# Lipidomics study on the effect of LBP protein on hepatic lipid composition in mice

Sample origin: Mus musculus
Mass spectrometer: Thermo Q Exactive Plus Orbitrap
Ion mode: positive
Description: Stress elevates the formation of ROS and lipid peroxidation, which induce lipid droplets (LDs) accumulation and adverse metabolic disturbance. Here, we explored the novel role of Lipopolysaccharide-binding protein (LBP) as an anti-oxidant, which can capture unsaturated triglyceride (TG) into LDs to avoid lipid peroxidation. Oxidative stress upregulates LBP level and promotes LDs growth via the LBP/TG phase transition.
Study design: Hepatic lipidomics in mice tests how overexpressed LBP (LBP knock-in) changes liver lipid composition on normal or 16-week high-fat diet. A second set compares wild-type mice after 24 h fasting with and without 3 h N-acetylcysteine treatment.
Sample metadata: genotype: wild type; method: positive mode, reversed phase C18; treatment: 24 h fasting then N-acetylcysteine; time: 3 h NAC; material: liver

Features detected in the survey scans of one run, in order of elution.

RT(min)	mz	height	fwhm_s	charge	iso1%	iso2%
5.94	874.783	3.3e6	23	-	-	-
5.94	896.768	1.2e6	20	-	-	-
5.94	794.530	1.1e6	8	1	53	-
5.94	903.740	1.0e6	9	1	58	-
5.94	877.802	9.2e5	54	-	-	-
5.94	419.315	7.0e5	22	-	-	-
5.96	955.567	5.3e6	6	1	60	30
5.96	961.649	2.7e6	6	1	80	-
5.96	772.547	1.7e6	9	1	38	-
5.96	528.498	9.2e5	8	-	-	-
5.96	976.663	8.6e5	6	1	56	-
5.96	391.283	6.9e5	27	1	33	-
5.98	819.515	1.2e7	7	1	44	12
5.98	801.504	2.5e6	7	1	51	13
5.98	1655.050	8.7e5	7	1	97	-
6.00	841.497	2.1e6	11	1	59	-
6.00	451.367	1.5e6	7	1	45	10
6.00	863.479	8.2e5	9	1	55	-
6.02	864.573	1.5e6	16	1	46	-
6.07	606.476	1.6e6	10	1	33	-
6.12	652.515	6.6e5	11	-	-	-
6.14	822.563	6.4e6	10	1	50	-
6.14	783.592	1.5e6	7	1	54	19
6.14	340.357	9.3e5	8	1	26	-
6.14	480.277	6.3e5	7	1	28	-
6.21	726.504	6.2e5	10	1	45	-
6.23	566.453	8.0e5	10	1	36	8
6.26	812.542	5.9e6	7	1	48	21
6.26	698.499	2.5e6	7	1	44	16
6.26	670.467	2.3e6	7	1	38	13
6.26	361.273	1.7e6	8	1	27	-
6.26	795.516	1.5e6	7	-	-	-
6.26	740.546	1.0e6	7	1	41	11
6.26	754.561	9.8e5	7	1	58	-
6.26	840.572	8.3e5	11	1	51	-
6.26	817.498	8.1e5	8	1	46	-
6.28	666.494	1.0e6	40	1	50	-
6.30	886.557	3.0e6	8	1	53	18
6.30	862.558	8.6e5	8	1	59	-
6.33	820.547	1.3e6	13	1	42	-
6.33	540.353	1.2e6	8	1	30	-
6.33	780.552	9.0e5	8	1	48	-
6.37	328.302	5.5e6	8	1	20	4
6.42	702.506	4.2e6	8	1	41	11
6.42	337.273	3.5e6	7	1	22	-
6.42	798.562	3.1e6	14	1	49	-
6.42	780.516	2.7e6	8	1	47	16
6.42	771.515	1.3e6	8	1	51	11
6.42	793.498	8.9e5	7	1	47	-
6.42	816.573	6.9e5	8	1	50	-
6.44	788.542	4.8e6	8	1	48	13
6.46	802.536	2.9e6	8	1	48	-
6.49	595.411	2.8e6	7	1	35	9
6.49	852.552	1.3e6	10	1	48	24
6.49	573.428	1.1e6	7	1	35	-
6.51	796.547	1.9e6	11	1	46	-
6.51	621.427	1.6e6	8	1	42	10
6.51	620.491	9.3e5	8	1	40	-
6.53	752.521	1.7e6	17	1	43	10
6.53	559.413	7.8e5	10	1	37	-
6.56	778.537	3.1e6	8	1	46	-
6.56	607.411	2.1e6	7	1	38	17
6.56	862.558	1.1e6	7	1	57	-
6.56	762.506	6.7e5	10	1	45	-
6.58	633.427	8.9e5	7	1	36	12
6.62	774.563	2.2e6	10	1	46	-
6.65	888.573	1.9e6	7	1	57	17
6.65	701.478	7.5e5	7	1	41	-
6.69	836.542	8.7e5	8	1	58	-
6.72	726.530	7.5e6	5	1	54	-
6.72	653.441	5.8e6	5	1	44	12
6.72	697.478	3.6e6	7	-	-	-
6.72	711.493	3.6e6	5	1	42	8
6.72	675.422	1.5e6	7	1	42	16
6.72	691.397	1.2e6	7	1	46	16
6.72	900.558	8.2e5	7	-	-	-
6.72	764.523	6.7e5	7	1	62	-
6.74	556.529	2.4e6	7	1	39	-
6.74	814.558	2.1e6	8	1	49	-
6.74	632.486	1.2e6	14	1	46	-
6.81	802.592	9.5e5	9	1	56	-
6.83	828.552	9.2e6	8	1	52	16
6.83	798.563	4.4e6	16	1	48	-
6.83	802.537	2.8e6	9	1	48	18
6.83	850.535	1.2e6	7	1	59	-
6.83	492.404	1.1e6	23	1	30	-
6.83	636.520	9.9e5	12	1	41	-
6.85	339.289	3.6e6	8	1	25	-
6.85	821.531	3.0e6	7	-	-	-
6.85	385.273	2.9e6	7	1	30	-
6.85	866.588	2.5e6	12	1	56	-
6.85	843.513	1.9e6	7	1	49	-
6.85	447.346	1.5e6	20	1	26	-
6.85	820.547	1.5e6	11	-	-	-
6.85	818.590	1.3e6	20	1	58	-
6.85	796.548	1.2e6	7	1	43	-
6.85	613.444	6.7e5	12	1	37	-
6.87	822.566	2.5e6	15	1	51	-
6.87	469.328	8.1e5	24	-	-	-
6.87	606.473	6.7e5	15	1	51	-
6.90	634.504	1.0e6	10	1	60	-
6.90	844.600	7.8e5	7	1	37	-
6.90	690.566	7.3e5	8	1	54	-
6.90	825.583	6.7e5	40	-	-	-
6.92	608.464	4.2e6	10	1	34	8
6.92	864.573	3.4e6	8	1	54	-
6.92	1372.793	8.8e5	8	1	81	33
6.97	900.550	3.2e6	7	1	62	20
6.97	766.501	1.4e6	7	1	40	-
6.97	894.600	7.5e5	5	1	43	-
6.99	728.521	5.1e6	8	1	48	12
6.99	776.519	4.2e6	8	1	47	-
6.99	802.594	1.6e6	8	1	45	-
6.99	812.543	8.3e5	8	1	57	-
6.99	442.353	8.2e5	7	1	29	-
6.99	796.510	7.6e5	7	1	43	-
7.01	790.536	7.4e5	10	1	54	-
7.01	716.521	6.7e5	8	1	43	-
7.03	429.372	1.7e6	7	1	34	-
7.08	556.528	9.5e6	8	1	37	7
7.08	840.572	3.7e6	11	1	55	-
7.08	389.304	1.1e6	7	1	25	-
7.08	614.500	6.3e5	8	1	52	-
7.10	794.529	3.6e6	5	1	44	14
7.10	541.565	3.4e6	7	1	33	6
7.10	697.525	1.6e6	7	1	42	-
7.10	819.513	1.4e6	11	1	32	-
7.10	848.579	1.0e6	31	1	52	-
7.10	627.423	6.6e5	11	1	38	-
7.12	814.557	9.7e6	8	1	55	-
7.12	800.517	8.0e6	7	1	47	-
7.12	361.273	4.4e6	7	1	19	-
7.12	797.531	3.2e6	8	1	44	10
7.12	590.480	1.2e6	7	1	40	-
7.12	816.492	1.0e6	8	1	45	-
7.12	928.829	9.3e5	71	1	56	-
7.12	927.818	8.2e5	80	-	-	-
7.12	587.428	7.5e5	8	1	31	-
7.12	924.799	7.3e5	84	1	85	-
7.15	900.799	2.4e6	105	1	56	-
7.15	786.505	2.3e6	8	1	45	-
7.15	650.499	1.6e6	9	1	39	-
7.15	366.372	1.5e6	7	1	24	-
7.15	622.467	9.7e5	14	1	38	-
7.17	900.557	1.1e7	8	1	55	14
7.17	771.516	9.1e6	8	1	35	-
7.17	623.502	5.4e6	8	1	47	12
7.17	822.562	5.4e6	8	1	35	-
7.17	842.588	3.6e6	15	1	57	23
7.17	793.496	3.5e6	8	1	32	-
7.17	883.531	3.1e6	8	1	52	17
7.17	902.814	1.9e6	76	1	56	-
7.17	904.828	9.7e5	75	-	-	-
7.17	1551.059	9.3e5	6	1	117	46
7.19	829.554	1.5e6	13	-	-	-
7.19	905.515	9.2e5	6	1	61	-
7.21	802.533	1.2e7	6	1	47	-
7.21	678.506	4.1e6	6	1	30	-
7.21	752.521	3.3e6	8	1	34	-
7.21	818.507	1.5e6	6	-	-	-
7.23	798.564	5.1e6	9	1	48	-
7.23	775.572	1.0e6	9	-	-	-
7.23	640.514	9.2e5	7	1	45	-
7.23	1634.112	7.4e5	5	1	98	-
7.25	836.520	8.0e6	8	1	50	14
7.25	766.536	3.6e6	9	1	43	-
7.25	828.549	3.1e6	18	-	-	-
7.25	213.638	2.6e6	6	2	14	-
7.25	892.523	2.1e6	6	1	48	44
7.25	213.645	1.5e6	6	-	-	-
7.25	213.889	1.5e6	6	-	-	-
7.25	870.598	8.6e5	9	1	62	-
7.25	213.896	7.5e5	6	-	-	-
7.25	748.548	7.2e5	5	1	43	-
7.25	913.619	6.3e5	5	-	-	-
7.28	337.273	8.7e6	6	1	24	-
7.28	826.593	2.7e6	12	1	52	18
7.28	795.513	1.7e6	5	-	-	-
7.28	818.588	1.1e6	8	1	58	-
7.28	1628.094	1.1e6	5	-	-	-
7.28	1658.111	9.2e5	5	1	153	64
7.30	339.288	9.9e6	6	1	24	-
7.30	773.530	7.4e6	6	1	40	10
7.30	723.540	3.2e6	8	1	50	13
7.30	926.573	1.2e6	6	1	46	-
7.30	776.577	1.1e6	9	1	60	-
7.30	634.506	1.0e6	9	-	-	-
7.30	804.463	8.7e5	12	-	-	-
7.30	1577.073	6.5e5	8	1	79	-
7.32	850.594	1.0e7	6	1	54	14
7.32	762.504	4.9e6	6	1	44	-
7.32	832.551	1.4e6	5	1	59	-
7.32	571.434	1.2e6	9	1	43	-
7.32	872.576	1.1e6	9	1	64	-
7.32	824.540	9.2e5	6	-	-	-
7.34	557.455	5.9e6	6	1	41	-
7.34	880.583	4.1e6	8	1	57	22
7.34	301.215	9.5e5	6	-	-	-
7.34	201.386	7.2e5	16	-	-	-
7.36	826.534	9.6e6	12	1	49	-
7.36	704.522	6.3e6	13	1	41	-
7.36	705.554	1.6e6	8	1	64	-
7.36	842.508	1.5e6	12	1	53	27
7.36	658.576	9.2e5	5	1	32	-
7.36	890.590	8.7e5	5	1	47	-
7.36	820.545	7.5e5	10	1	49	-
7.36	818.504	6.7e5	5	-	-	-
7.38	726.504	6.4e5	6	-	-	-
7.40	728.521	4.9e6	9	1	41	-
7.42	776.519	5.5e6	7	1	45	-
7.42	866.588	1.8e6	14	1	58	-
7.42	608.488	1.0e6	12	-	-	-
7.42	796.582	8.1e5	6	-	-	-
7.45	623.503	6.3e6	8	1	47	-
7.45	383.330	3.5e6	6	1	23	-
7.45	899.787	1.4e6	28	-	-	-
7.47	812.543	9.4e6	5	1	58	24
7.47	1138.753	4.4e6	6	1	72	-
7.47	881.513	4.4e6	9	1	38	-
7.47	889.628	2.5e6	6	1	52	-
7.47	1718.056	2.3e6	5	1	78	-
7.47	795.515	2.1e6	8	1	61	-
7.47	738.541	2.0e6	8	1	43	-
7.47	1735.081	1.9e6	5	1	86	52
7.47	809.545	1.7e6	7	-	-	-
7.47	617.514	1.1e6	6	1	49	-
7.47	269.225	9.0e5	5	-	-	-
7.49	808.511	8.7e6	22	1	39	12
7.49	768.551	7.0e6	7	1	42	-
7.49	904.584	5.8e6	13	1	38	10
7.49	698.497	2.3e6	6	-	-	-
7.49	852.601	1.8e6	10	-	-	-
7.49	888.620	1.5e6	9	-	-	-
7.49	313.273	1.5e6	9	-	-	-
7.49	874.606	1.4e6	9	1	80	-
7.49	219.136	1.2e6	6	-	-	-
7.49	219.142	7.3e5	6	-	-	-
7.51	207.639	1.2e7	8	2	16	-
7.51	207.645	7.3e6	8	2	13	-
7.51	207.889	6.3e6	8	-	-	-
7.51	738.506	5.3e6	7	1	46	-
7.51	1689.091	4.6e6	6	1	96	54
7.51	207.896	3.8e6	7	-	-	-
7.51	822.562	2.3e6	11	1	54	-
7.51	878.812	6.8e5	62	-	-	-
7.51	712.490	6.6e5	8	-	-	-
7.53	301.229	1.9e6	17	-	-	-
7.53	760.581	7.0e5	14	-	-	-
7.55	808.583	9.3e6	6	1	47	15
7.55	840.573	3.3e6	6	1	36	-
7.55	842.589	2.9e6	12	1	46	-
7.55	868.522	2.2e6	7	1	53	-
7.55	796.546	1.4e6	5	-	-	-
7.55	621.488	9.4e5	11	-	-	-
7.55	387.288	7.8e5	5	-	-	-
7.57	838.558	2.9e6	5	1	64	-
7.57	1610.112	2.9e6	10	1	105	69
7.57	1592.066	1.6e6	5	1	138	-
7.57	824.580	1.6e6	19	1	70	-
7.57	816.572	1.4e6	7	-	-	-
7.57	649.519	1.1e6	7	1	55	-
7.57	1647.042	1.0e6	5	-	-	-
7.57	848.767	1.0e6	29	-	-	-
7.59	885.546	8.2e6	7	1	47	-
7.59	826.595	8.2e6	11	1	56	18
7.59	742.537	6.5e6	7	1	51	11
7.59	1634.114	3.1e6	6	1	120	55
7.59	1584.096	2.2e6	6	1	81	-
7.59	907.527	1.2e6	6	-	-	-
7.59	930.605	1.1e6	7	-	-	-
7.59	677.557	8.8e5	5	-	-	-
7.59	338.340	8.0e5	14	-	-	-
7.61	1560.095	3.6e6	7	1	97	52
7.61	201.135	3.4e6	6	-	-	-
7.61	727.574	2.4e6	7	1	60	-
7.61	201.141	2.2e6	7	-	-	-
7.61	808.548	1.9e6	6	-	-	-
7.61	594.485	1.8e6	7	-	-	-
7.61	201.386	1.8e6	7	-	-	-
7.61	1566.056	1.5e6	6	1	68	-
7.61	429.372	1.1e6	31	-	-	-
7.63	826.534	7.1e6	7	1	49	-
7.63	1534.080	4.7e6	5	1	84	46
7.63	1460.065	2.9e6	5	1	109	-
7.63	1608.095	2.1e6	5	1	75	-
7.63	799.568	1.9e6	6	-	-	-
7.63	1510.078	1.3e6	6	1	111	-
7.63	201.391	1.0e6	9	-	-	-
7.63	848.581	7.5e5	11	-	-	-
7.65	857.587	6.3e6	16	-	-	-
7.65	857.513	1.9e6	6	-	-	-
7.65	790.572	1.1e6	6	-	-	-
7.65	768.492	8.6e5	7	-	-	-
7.67	704.522	4.1e6	7	1	46	-
7.67	394.403	7.6e5	5	-	-	-
7.69	800.578	3.9e6	7	1	51	-
7.69	876.798	1.9e6	62	1	59	-
7.69	892.604	1.6e6	6	-	-	-
7.69	1209.798	1.0e6	5	-	-	-
7.69	926.813	9.1e5	5	-	-	-
7.71	814.533	8.0e6	5	1	46	-
7.71	834.601	6.5e6	6	1	53	14
7.71	1522.082	9.7e5	5	-	-	-
7.71	1573.099	8.4e5	7	-	-	-
7.71	269.210	7.4e5	27	-	-	-
7.73	711.540	4.0e6	6	-	-	-
7.73	906.601	9.3e5	5	-	-	-
7.75	601.518	1.0e7	6	1	38	-
7.75	784.511	6.8e6	25	1	48	-
7.75	861.547	4.6e6	7	1	45	-
7.75	712.490	2.8e6	6	-	-	-
7.75	771.515	2.7e6	6	1	57	-
7.75	1548.097	2.2e6	6	1	87	-
7.75	557.455	1.6e6	16	-	-	-
7.78	856.583	1.2e7	14	-	-	-
7.78	721.584	9.6e6	7	1	38	-
7.78	1495.119	2.2e6	5	-	-	-
7.78	1210.811	2.2e6	9	-	-	-
7.78	858.591	1.9e6	11	-	-	-
7.78	765.561	1.3e6	7	-	-	-
7.80	269.226	2.4e6	6	-	-	-
7.80	647.504	2.0e6	6	-	-	-
7.80	844.523	1.8e6	9	-	-	-
7.82	201.645	8.3e6	7	-	-	-
7.82	1594.082	8.0e6	5	1	121	55
7.82	201.889	6.9e6	7	-	-	-
7.82	201.895	4.1e6	7	-	-	-
7.82	802.594	3.2e6	7	-	-	-
7.82	692.522	2.5e6	9	-	-	-
7.82	767.542	2.2e6	16	-	-	-
7.82	202.146	9.7e5	10	-	-	-
7.82	791.573	9.6e5	8	-	-	-
7.84	1560.097	9.8e6	6	1	88	-
7.84	1568.064	5.3e6	7	1	93	44
7.84	301.225	3.6e6	10	-	-	-
7.84	784.555	1.9e6	8	-	-	-
7.86	802.534	7.1e6	9	1	50	-
7.86	1544.065	3.8e6	15	1	89	-
7.86	814.560	3.2e6	6	1	51	-
7.86	786.593	7.7e5	7	-	-	-
7.86	834.526	7.4e5	12	-	-	-
7.88	1512.097	9.9e6	6	1	98	49
7.88	786.516	1.2e6	21	-	-	-
7.90	778.535	9.4e6	10	1	47	-
7.90	825.561	2.6e6	6	-	-	-
7.90	389.304	2.1e6	6	-	-	-
7.90	794.510	1.1e6	13	-	-	-
7.90	1494.050	1.1e6	5	1	106	-
7.92	842.589	1.1e7	7	1	52	17
7.92	339.288	3.5e6	7	-	-	-
7.92	1518.049	3.5e6	7	1	85	43
7.92	621.488	1.9e6	5	-	-	-
7.92	1542.050	1.8e6	6	1	85	-
7.92	901.803	1.2e6	20	1	85	-
7.92	1526.018	1.0e6	5	-	-	-
7.94	747.516	1.2e7	7	1	50	14
7.94	726.530	1.1e7	5	1	44	-
7.94	681.472	4.7e6	6	-	-	-
7.94	828.606	2.8e6	6	1	49	-
7.94	1503.062	1.7e6	5	1	81	-
7.94	769.497	1.6e6	5	-	-	-
7.94	1554.077	1.4e6	6	-	-	-
7.94	715.574	1.3e6	5	-	-	-
7.94	1527.056	1.2e6	5	-	-	-
7.94	512.503	7.2e5	6	-	-	-
7.95	688.491	3.5e6	5	1	33	-
7.95	850.594	3.3e6	14	1	54	27
7.95	356.334	1.7e6	5	-	-	-
7.95	866.590	1.3e6	7	-	-	-
7.95	584.560	1.2e6	5	-	-	-
7.95	720.495	1.2e6	6	-	-	-
7.95	704.522	6.4e5	6	-	-	-
7.97	814.573	4.7e6	7	1	53	-
7.97	718.537	2.9e6	13	1	34	-
7.97	1529.076	2.3e6	7	1	107	74
7.99	719.570	9.8e6	7	1	35	-
7.99	601.519	7.9e6	11	1	44	10
7.99	1589.130	6.0e6	7	1	54	16
7.99	783.639	4.4e6	7	-	-	-
8.01	783.503	4.4e6	6	-	-	-
8.01	773.531	2.6e6	9	1	45	-
8.01	1571.085	2.2e6	8	-	-	-
8.01	1555.089	1.8e6	7	1	95	49
8.01	899.786	1.2e6	19	-	-	-
8.03	790.561	9.5e6	10	1	52	-
8.03	1550.113	6.8e6	6	1	103	41
8.03	1532.067	5.5e6	7	1	88	54
8.03	856.583	5.3e6	9	1	52	-
8.03	810.602	4.7e6	7	1	48	-
8.03	301.230	4.7e6	8	-	-	-
8.03	782.158	2.3e6	7	1	48	-
8.03	1574.110	1.3e6	7	1	63	-
8.05	734.577	2.5e6	7	-	-	-
8.05	824.578	2.0e6	7	1	52	-
8.05	811.530	1.2e6	12	-	-	-
8.05	523.450	1.1e6	12	-	-	-
8.05	541.460	1.0e6	3	-	-	-
8.07	613.519	6.6e6	7	1	42	-
8.07	873.547	4.3e6	7	1	45	-
8.07	602.478	1.7e6	5	-	-	-
